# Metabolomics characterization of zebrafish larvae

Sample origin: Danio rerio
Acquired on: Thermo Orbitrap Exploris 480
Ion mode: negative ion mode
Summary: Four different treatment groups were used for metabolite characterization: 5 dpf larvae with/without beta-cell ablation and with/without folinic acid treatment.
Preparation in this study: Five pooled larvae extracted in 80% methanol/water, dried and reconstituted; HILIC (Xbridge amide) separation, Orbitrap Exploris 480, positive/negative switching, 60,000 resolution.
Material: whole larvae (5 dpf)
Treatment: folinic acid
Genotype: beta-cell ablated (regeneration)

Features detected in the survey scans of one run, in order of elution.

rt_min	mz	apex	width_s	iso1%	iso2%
3.00	194.906	9.2e4	24	-	-
3.00	321.046	8.5e4	12	-	-
3.01	96.970	2.3e5	12	-	-
3.01	333.048	9.6e4	11	-	-
3.01	302.034	8.3e4	12	-	-
3.02	172.098	2.3e5	16	-	-
3.02	127.001	1.3e5	36	-	-
3.02	848.544	9.4e4	14	68	-
3.02	248.096	7.1e4	25	-	-
3.02	643.089	5.7e4	48	-	-
3.03	266.015	2.1e5	35	-	-
3.03	786.529	1.1e5	19	45	-
3.03	248.005	1.0e5	32	-	-
3.03	144.923	9.5e4	21	-	-
3.03	888.564	7.9e4	25	-	-
3.03	202.091	6.6e4	34	-	-
3.03	178.067	6.3e4	5	-	-
3.03	119.017	5.9e4	20	-	-
3.04	87.009	5.6e5	7	-	-
3.04	215.020	4.7e5	93	-	-
3.04	95.025	3.0e5	31	-	-
3.04	79.030	3.0e5	7	-	-
3.04	861.549	2.8e5	18	-	-
3.04	224.060	2.4e5	19	-	-
3.04	87.045	2.3e5	17	-	-
3.04	119.035	1.5e5	39	-	-
3.04	100.934	1.3e5	34	-	-
3.04	172.958	1.3e5	10	-	-
3.04	284.935	1.1e5	29	-	-
3.04	158.082	6.7e4	17	-	-
3.04	274.131	5.9e4	14	-	-
3.06	291.018	6.0e4	29	-	-
3.09	273.128	3.6e5	23	-	-
3.09	277.156	2.6e5	6	17	-
3.09	232.925	6.3e4	11	-	-
3.10	389.055	2.4e5	35	-	-
3.10	229.029	9.1e4	15	-	-
3.11	862.557	2.4e5	30	-	-
3.11	838.553	7.2e4	40	-	-
3.12	164.035	1.7e5	23	-	-
